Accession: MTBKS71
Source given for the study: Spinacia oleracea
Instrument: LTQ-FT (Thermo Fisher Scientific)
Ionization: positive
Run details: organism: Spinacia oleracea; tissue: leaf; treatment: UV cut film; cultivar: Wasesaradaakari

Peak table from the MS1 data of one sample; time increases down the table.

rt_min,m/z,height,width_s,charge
32.32,394.884,1.3e4,13,-
32.32,425.263,1.3e4,9,-
32.32,394.888,1.2e4,22,-
32.32,460.696,1.2e4,13,-
32.32,368.559,8.9e3,22,-
32.32,378.030,8.6e3,27,-
32.35,308.001,1.9e4,40,1
32.35,552.838,1.8e4,14,-
32.35,921.384,1.3e4,50,-
32.35,502.582,1.2e4,9,-
32.38,614.265,2.1e4,32,-
32.38,460.702,1.1e4,15,-
32.41,236.184,2.8e4,12,-
32.41,614.288,1.7e4,9,-
32.41,691.072,1.7e4,12,-
32.41,789.794,1.4e4,5,-
32.41,394.905,9.9e3,9,-
32.41,382.030,9.2e3,56,-
32.44,523.359,9.6e3,27,-
32.50,368.567,8.5e3,16,-
32.53,1105.664,9.9e3,14,-
32.56,789.778,1.5e4,16,-
32.56,309.998,1.5e4,19,-
32.62,691.056,1.8e4,14,-
32.62,394.892,1.1e4,23,-
32.62,502.589,9.7e3,14,-
32.70,460.703,1.2e4,31,-
32.70,316.285,1.0e4,7,-
32.73,541.282,2.5e4,57,-
32.73,308.001,1.4e4,14,-
32.73,502.570,1.2e4,14,-
32.73,921.360,1.1e4,10,-
32.73,425.253,1.0e4,5,-
32.79,236.184,2.2e4,17,-
32.79,789.745,1.4e4,17,-
32.79,394.877,9.4e3,10,-
32.82,1393.277,1.4e4,7,1
32.85,425.265,1.4e4,26,-
32.85,394.887,1.3e4,11,-
32.85,1382.050,1.1e4,35,-
32.88,425.277,1.0e4,7,-
32.90,309.998,1.7e4,21,-
32.90,308.001,1.2e4,9,-
32.93,502.575,1.0e4,14,-
32.93,394.882,1.0e4,14,-
33.02,552.866,1.0e4,12,-
33.02,614.298,1.0e4,16,-
33.05,614.284,2.0e4,16,-
33.05,691.069,1.8e4,16,-
33.05,552.856,1.5e4,22,-
33.05,502.597,1.2e4,20,-
33.05,460.714,1.1e4,14,-
33.05,394.897,1.1e4,20,-
33.05,1382.085,1.1e4,18,-
33.05,425.275,1.1e4,14,-
33.08,394.904,8.1e3,22,-
33.11,469.280,2.3e4,9,-
33.11,1257.621,1.6e4,9,1
33.11,671.326,1.1e4,9,-
33.11,1134.587,1.1e4,9,2
33.11,687.300,8.5e3,7,-
33.15,614.268,2.2e4,32,-
33.15,691.050,2.2e4,27,-
33.15,552.845,1.8e4,22,-
33.15,789.771,1.7e4,16,-
33.15,921.391,1.4e4,11,-
33.15,502.587,1.3e4,22,-
33.15,667.131,1.0e4,13,1
33.17,691.060,1.4e4,16,-
33.17,425.268,1.2e4,22,-
33.20,394.891,1.4e4,36,-
33.20,460.706,1.3e4,23,-
33.23,691.019,1.8e4,9,-
33.26,614.246,1.8e4,11,-
33.26,789.742,1.4e4,18,-
33.26,1105.628,1.2e4,14,-
33.26,502.568,1.1e4,16,-
33.26,1382.018,1.1e4,9,-
33.26,394.877,1.1e4,12,-
33.26,502.578,1.0e4,18,-
33.26,470.358,9.0e3,109,-
33.29,691.027,1.6e4,12,-
33.29,425.256,8.6e3,14,-
33.32,614.256,1.7e4,12,-
33.35,541.282,2.2e4,41,-
33.35,789.752,1.5e4,5,-
33.35,425.251,1.0e4,12,-
33.38,308.001,1.6e4,50,-
33.38,378.030,9.0e3,51,-
33.41,552.813,1.4e4,9,-
33.41,789.726,1.3e4,16,-
33.41,745.273,8.4e3,9,-
33.44,425.268,1.3e4,11,-
33.44,368.565,9.0e3,18,-
33.47,789.768,1.5e4,11,-
33.50,681.146,1.7e4,11,-
33.50,1382.056,1.2e4,25,-
33.53,697.141,2.9e4,11,-
33.53,502.596,1.0e4,9,-
33.53,382.030,9.1e3,89,-
33.59,309.998,1.4e4,36,-
33.62,507.273,1.9e4,29,1
33.62,425.261,1.1e4,41,-
33.65,460.700,1.2e4,29,-
33.68,691.033,2.1e4,25,-
33.68,614.254,2.1e4,13,-
33.68,552.830,1.8e4,9,-
33.68,789.748,1.6e4,18,-
33.68,460.693,1.3e4,13,-
33.68,502.576,1.3e4,16,-
33.68,425.255,1.2e4,21,-
33.68,921.374,1.1e4,30,-
33.68,368.559,8.0e3,32,-
33.71,1257.620,1.7e4,9,1
33.71,671.326,1.6e4,11,-
33.71,687.300,1.2e4,11,-
33.71,325.237,1.0e4,7,-
33.71,1134.587,9.1e3,9,2
33.74,631.334,1.4e4,9,1
33.74,394.893,1.3e4,23,-
33.74,425.268,1.3e4,11,-
33.74,368.567,8.2e3,22,-
33.74,378.030,8.0e3,20,-
33.86,734.562,8.9e3,45,-
33.89,309.998,1.6e4,18,-
33.89,1105.639,1.2e4,29,-
33.92,502.580,1.1e4,16,-
33.95,665.391,1.1e4,9,1
34.01,308.001,1.5e4,12,-
34.01,614.283,1.5e4,14,-
34.01,552.853,1.3e4,11,-
34.01,502.595,1.1e4,12,-
34.01,1105.673,1.0e4,12,-
34.01,500.278,9.6e3,11,-
34.01,425.274,9.6e3,12,-
34.01,921.407,9.4e3,9,-
34.04,691.061,1.9e4,9,-
34.04,789.781,1.4e4,9,-
34.07,1104.708,8.0e3,70,-
34.09,541.282,2.6e4,51,-
34.12,614.255,2.1e4,26,-
34.12,821.418,1.8e4,9,1
34.12,856.456,1.2e4,9,-
34.12,839.429,1.1e4,18,-
34.15,394.879,1.2e4,14,-
34.15,1105.621,1.1e4,19,-
34.15,460.692,1.0e4,14,-
34.15,368.555,8.1e3,14,-
34.18,614.239,1.4e4,18,-
34.18,691.013,1.4e4,11,-
34.18,318.301,1.3e4,5,-
34.18,552.817,1.2e4,12,-
34.18,394.872,1.0e4,12,-
34.18,691.002,1.0e4,12,-
34.21,599.411,1.3e4,37,-
34.24,298.274,1.1e4,7,-
34.27,345.061,1.7e4,12,-
34.27,551.854,1.3e4,61,-
34.30,470.358,8.1e3,28,-
34.33,394.903,1.1e4,7,-
34.33,913.479,9.1e3,9,1
34.36,309.998,1.5e4,24,-
34.38,1276.673,2.6e4,11,2
34.38,614.263,2.2e4,17,-
34.38,552.837,1.9e4,21,-
34.38,789.759,1.8e4,19,-
34.38,502.581,1.3e4,33,-
34.38,368.561,8.9e3,23,-
34.38,1276.421,8.4e3,12,-
34.41,691.042,2.2e4,31,-
34.41,921.384,1.3e4,16,-
34.41,394.883,1.3e4,33,-
34.41,1382.046,1.2e4,17,-
34.41,425.259,1.2e4,14,-
34.41,460.700,1.1e4,35,-
34.41,1021.944,8.3e3,14,-
34.44,614.272,2.2e4,12,-
34.44,552.845,2.0e4,10,-
34.44,394.892,1.5e4,12,-
34.44,308.001,1.5e4,12,-
34.44,502.588,1.4e4,16,-
34.44,425.264,1.4e4,16,-
34.44,1105.650,1.2e4,17,-
34.44,460.707,1.2e4,19,-
34.44,368.565,8.9e3,9,-
34.47,448.247,2.0e4,9,-
34.56,614.241,2.0e4,9,-
34.56,552.819,1.6e4,10,-
34.56,789.735,1.5e4,19,-
34.56,502.567,1.1e4,21,-
34.56,460.685,1.0e4,9,-
34.56,470.358,8.2e3,83,-
34.59,236.184,2.5e4,26,-
34.59,691.023,2.0e4,9,-
34.59,1382.005,1.1e4,19,-
34.59,425.252,1.0e4,12,-
34.59,782.547,8.5e3,7,-
34.62,308.001,1.6e4,24,-
34.62,552.826,1.5e4,10,-
34.62,789.744,1.5e4,14,-
